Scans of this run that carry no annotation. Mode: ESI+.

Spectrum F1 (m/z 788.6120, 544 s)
mass|I(rel)
788.6163|6
786.5991|4
558.3345|4
557.3274|12
516.3250|4
515.3230|24
497.3116|11
470.3206|3
469.3172|19
455.2984|5
438.2915|8
437.2909|29
427.3077|14
409.2974|4
387.0551|3
383.3161|17
345.0412|3
342.3069|3
341.3051|25
327.0362|3
317.0502|2
299.0418|4
289.0583|3
285.0246|6
267.2686|9
267.0139|12
245.0663|3
231.0527|4
213.0385|12
203.0553|6
189.0404|4
185.0774|6
184.0736|100
175.0228|3
171.0275|7
137.1332|3

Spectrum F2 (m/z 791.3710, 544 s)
mass|I(rel)
789.6135|5
788.6095|7
558.3384|6
557.3326|15
516.3195|8
515.3195|34
497.3126|7
470.3186|7
469.3168|20
455.3001|5
438.2959|12
437.2916|34
428.3104|6
427.3043|22
409.2971|10
387.0535|5
384.3192|6
383.3167|16
342.3070|7
341.3059|36
327.0336|5
299.0381|5
289.0553|6
285.0241|9
267.2665|14
267.0134|19
257.0291|6
245.0639|5
231.0503|5
213.0400|14
203.0562|8
189.0406|4
185.0765|7
184.0733|100
171.0280|16
117.0547|7

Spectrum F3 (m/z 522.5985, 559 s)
mass|I(rel)
522.5965|100
270.3138|4

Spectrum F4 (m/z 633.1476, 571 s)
mass|I(rel)
633.1499|100
383.3187|2
373.0993|6
372.1070|2
371.1011|3
361.0271|2
359.0271|3
358.0692|3
357.0692|18
356.0711|6
355.0684|7
342.0205|2
341.0165|2
301.0608|4
300.0644|4
299.0659|5
287.0128|2
286.0112|2
285.0095|7
281.0495|2
227.0422|2
225.0517|3
224.0659|2
223.0624|6

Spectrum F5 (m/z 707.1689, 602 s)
mass|I(rel)
707.1701|100
704.6236|3
563.5065|2
431.0872|2
429.0895|1
374.1017|1
373.0974|2
372.1018|1
371.1020|2
362.0280|2
361.0276|5
360.0267|3
359.0269|5
358.0665|4
357.0689|14
356.0750|9
355.0702|10
343.0150|1
302.0578|2
301.0606|6
300.0617|4
299.0619|6
287.0065|2
286.0109|3
285.0125|4
282.0496|1
281.0486|2
227.0398|2
226.0435|2
225.0623|3
225.0412|4
224.0631|4
223.0650|8
184.0721|9
167.0562|2
73.0485|2

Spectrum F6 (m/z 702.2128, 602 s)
mass|I(rel)
604.5384|4
603.5320|8
601.5145|4
445.1193|8
431.0919|4
430.0924|9
429.0882|22
373.0897|7
372.1005|8
371.1008|26
361.0287|7
360.0280|14
359.0288|40
358.0670|4
357.0682|16
356.0699|28
355.0697|100
342.0197|4
341.0180|9
301.0586|7
300.0629|13
299.0624|48
297.0813|12
287.0078|3
286.0087|6
285.0108|28
282.0509|5
281.0524|12
266.9990|9
225.0430|16
224.0643|9
223.0644|41
184.0737|11
167.0560|6
149.0440|7
73.0480|4

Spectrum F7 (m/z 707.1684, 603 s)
mass|I(rel)
707.1687|100
705.6190|6
705.4400|2
704.6135|4
563.5135|2
495.2740|2
447.1152|2
431.0933|4
430.0874|3
373.1031|6
371.0966|3
362.0423|2
361.0292|7
360.0294|6
359.0261|8
358.0687|4
357.0682|15
356.0714|14
355.0700|12
301.0631|6
300.0652|4
299.0630|9
287.0056|5
285.0086|3
281.0517|3
267.0016|2
225.0438|5
224.0643|3
223.0614|7
184.0741|22
167.0578|3
149.0475|2
95.0868|3
73.0484|3

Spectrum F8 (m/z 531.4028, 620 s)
mass|I(rel)
494.3555|3
493.3498|16
349.2336|4
329.2616|3
328.2558|19
327.2531|100
128.1191|2
127.1120|43
109.1036|4

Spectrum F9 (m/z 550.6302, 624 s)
mass|I(rel)
550.6292|100
548.0557|5
282.2805|5

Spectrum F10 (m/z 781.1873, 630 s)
mass|I(rel)
781.1871|92
447.1187|2
432.0845|2
431.0843|6
430.0903|3
429.0864|3
373.0983|9
372.1048|6
371.1021|6
361.0274|8
360.0298|5
359.0293|8
358.0663|7
357.0668|17
356.0713|16
355.0699|21
343.0156|3
341.0193|3
301.0603|7
300.0640|7
299.0629|11
298.0826|3
287.0029|4
286.0090|4
285.0103|7
281.0545|4
227.0407|3
225.0531|4
224.0639|5
223.0643|7
185.0775|3
184.0735|100
167.0569|3
149.0444|2
86.0970|3
73.0479|3

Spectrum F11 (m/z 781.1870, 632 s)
mass|I(rel)
781.1859|90
779.5471|3
447.1244|2
431.0839|5
430.0895|5
429.0807|3
373.1009|8
371.1002|4
362.0290|3
361.0301|4
360.0282|5
359.0316|9
358.0653|5
357.0686|18
356.0703|16
355.0722|20
343.0132|3
342.0156|3
307.2673|2
301.0578|8
300.0629|8
299.0616|11
287.0123|3
286.0112|4
285.0096|7
281.0528|2
227.0380|2
226.0445|2
225.0412|2
224.0663|5
223.0618|11
185.0779|8
184.0733|100
167.0568|5
125.0000|2

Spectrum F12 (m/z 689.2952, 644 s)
mass|I(rel)
523.3776|4
522.3853|21
521.3819|77
378.2631|4
377.2671|9
355.2863|15
349.2309|4
328.2566|4
327.2543|8
195.0886|100
191.0868|3

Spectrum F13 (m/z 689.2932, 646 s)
mass|I(rel)
523.3897|5
522.3856|32
521.3818|100
378.2677|3
377.2668|10
356.2825|2
355.2841|13
349.2364|5
327.2528|5
195.0874|11
127.1137|3

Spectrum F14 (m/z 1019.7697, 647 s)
mass|I(rel)
523.3847|4
522.3838|37
521.3824|100
377.2696|6
355.2862|11
349.2361|4
327.2516|4

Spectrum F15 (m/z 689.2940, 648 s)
mass|I(rel)
687.4395|2
686.4372|4
685.4487|2
523.3864|5
522.3864|40
521.3814|100
378.2698|3
377.2675|12
356.2874|5
355.2848|17
349.2345|5
339.2906|2
328.2519|3
327.2549|11
195.0865|4
190.9031|4
155.1455|3
127.1133|9

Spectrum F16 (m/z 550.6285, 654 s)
mass|I(rel)
550.6282|100

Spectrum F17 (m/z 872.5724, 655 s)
mass|I(rel)
872.5750|100
870.7082|5
869.7347|3
765.5117|3
603.5346|4
577.5114|4
575.5027|8
475.2905|4
417.2466|4
277.2171|4
95.0900|4

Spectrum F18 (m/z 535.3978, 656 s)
mass|I(rel)
535.3960|100
426.7948|9
408.7839|6
391.2856|7
381.7960|9
377.2641|7
369.3052|15
363.8005|5
363.2481|9
356.2893|8
355.2794|10
341.2713|13
318.7889|6
282.2804|13
203.0513|11
141.1269|9
127.1133|6

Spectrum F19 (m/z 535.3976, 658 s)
mass|I(rel)
535.3968|100
533.3143|6
426.7993|6
408.7907|5
391.2822|13
381.8047|6
377.2711|6
369.2989|41
363.7772|6
363.2473|8
356.2952|6
355.2856|25
342.2684|6
341.2671|35
327.2588|6
318.7939|6
282.2798|22
155.1414|10
141.1262|8
127.1119|15

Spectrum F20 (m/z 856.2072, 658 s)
mass|I(rel)
856.2045|100
577.5151|7
447.1270|7
431.0864|12
373.0959|10
361.0265|10
360.0327|12
359.0326|12
358.0698|14
357.0657|24
356.0705|23
355.0696|27
301.0618|9
300.0668|10
299.0611|9
298.0800|7
285.0073|9
283.0189|13
225.0599|8
223.0637|17

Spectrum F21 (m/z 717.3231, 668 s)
mass|I(rel)
551.4184|8
550.4163|31
549.4120|100
405.2979|4
383.3174|6
378.2696|4
377.2654|11
356.2878|2
355.2858|14
195.0874|8
155.1414|4

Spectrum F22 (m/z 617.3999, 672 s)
mass|I(rel)
615.4014|3
558.0162|28
551.4182|6
550.4156|28
549.4128|100
540.0067|57
494.0029|3
478.9744|3
477.9908|28
475.9934|13
457.9769|3
455.9889|14
415.9717|10
413.9786|13
411.9866|3
405.2975|8
395.9706|3
393.9697|12
384.3210|3
383.3143|11
377.2669|11
373.9688|3
356.2877|4
355.2867|16
351.9576|6
331.9546|9
311.9497|3
311.0073|3
289.9463|7
274.9311|3
267.9440|4
155.1416|4
125.9927|3

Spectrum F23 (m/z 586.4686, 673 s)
mass|I(rel)
549.4073|20
474.3042|6
384.3218|10
383.3163|48
356.2888|27
355.2840|100
155.1458|36
137.1339|4
127.1119|18

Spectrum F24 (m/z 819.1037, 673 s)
mass|I(rel)
815.5653|5
550.4170|9
549.4158|21
447.2280|5
384.3221|18
383.3167|50
356.2866|22
355.2847|100
295.1475|6
184.0734|7
158.9678|5
155.1449|25
127.1109|15

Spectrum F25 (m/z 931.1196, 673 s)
mass|I(rel)
931.1190|100
929.1385|4
928.7684|2
927.7573|4
908.1345|2
765.4959|3
707.4539|4
649.4198|2
591.3708|3
549.4225|3
533.3253|2
475.2818|2
473.2825|2
418.2547|2
403.1909|2
99.0790|2
87.0443|4

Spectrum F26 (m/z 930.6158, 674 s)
mass|I(rel)
930.6178|100
928.7687|4
928.1378|4
927.7677|4
765.5039|4
591.3713|2
533.3239|3

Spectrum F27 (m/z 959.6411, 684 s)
mass|I(rel)
959.6395|100
957.6621|3
823.5388|3
766.5049|3
765.5020|4
707.4539|3
650.4040|3
564.4219|3
533.3278|5
475.2958|3

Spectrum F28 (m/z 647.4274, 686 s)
mass|I(rel)
647.4220|100
632.0851|11
563.4322|7
475.2815|6
298.2779|6

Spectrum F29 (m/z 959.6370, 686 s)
mass|I(rel)
959.6400|100
957.6606|4
957.1656|2
904.7402|3
903.7496|5
823.5313|3
766.5038|3
533.3408|5
475.2821|3
99.0802|3
87.0454|3

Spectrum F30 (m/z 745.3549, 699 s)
mass|I(rel)
580.4552|3
579.4513|7
578.4473|44
577.4442|100
406.3010|3
405.2971|12
384.3180|7
383.3132|17
195.0881|4

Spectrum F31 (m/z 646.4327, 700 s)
mass|I(rel)
579.4526|5
578.4467|40
577.4438|100
406.3026|6
405.3021|17
384.3203|5
383.3170|28
155.1423|7
85.1036|2

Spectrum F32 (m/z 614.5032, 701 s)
mass|I(rel)
578.4485|4
577.4432|20
405.3048|5
385.3245|4
384.3212|31
383.3173|100
155.1417|18
137.1305|5

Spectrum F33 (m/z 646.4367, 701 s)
mass|I(rel)
579.4546|6
578.4498|32
577.4442|100
406.3018|3
405.2961|13
384.3193|5
383.3164|23
155.1447|7

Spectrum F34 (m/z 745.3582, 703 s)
mass|I(rel)
579.4473|5
578.4470|34
577.4451|100
406.3008|2
405.2941|14
384.3217|5
383.3167|20
155.1441|3

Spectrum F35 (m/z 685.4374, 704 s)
mass|I(rel)
685.4357|100
683.4380|3

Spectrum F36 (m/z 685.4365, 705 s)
mass|I(rel)
685.4358|100

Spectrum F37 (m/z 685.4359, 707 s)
mass|I(rel)
685.4357|100

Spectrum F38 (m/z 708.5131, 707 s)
mass|I(rel)
705.8067|2
665.4587|10
664.4576|45
663.4536|88
610.4103|2
609.3992|9
608.3938|48
607.3923|100
553.3348|8
552.3319|40
551.3289|94
497.2737|3
496.2695|22
495.2656|69
440.2088|4
439.2046|12
383.1384|3
363.1700|2

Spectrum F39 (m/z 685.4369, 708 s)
mass|I(rel)
685.4363|100

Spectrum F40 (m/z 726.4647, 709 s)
mass|I(rel)
687.4444|11
686.4395|48
685.4369|100

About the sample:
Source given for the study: food fermentation metagenome
Mass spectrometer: maXis
Preparation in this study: Standard ethanol extraction; C18 reversed-phase UHPLC, Bruker maXis Impact QTOF, positive polarity LC-MS/MS.
Run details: method: C18 RP-UHPLC, positive polarity, maXis Impact; extract: ethanol; food category: Infant_formula_NFS; material: neocate Jr. Vanilla
Title: GFOP - Food - Plate18 fermentedLQ
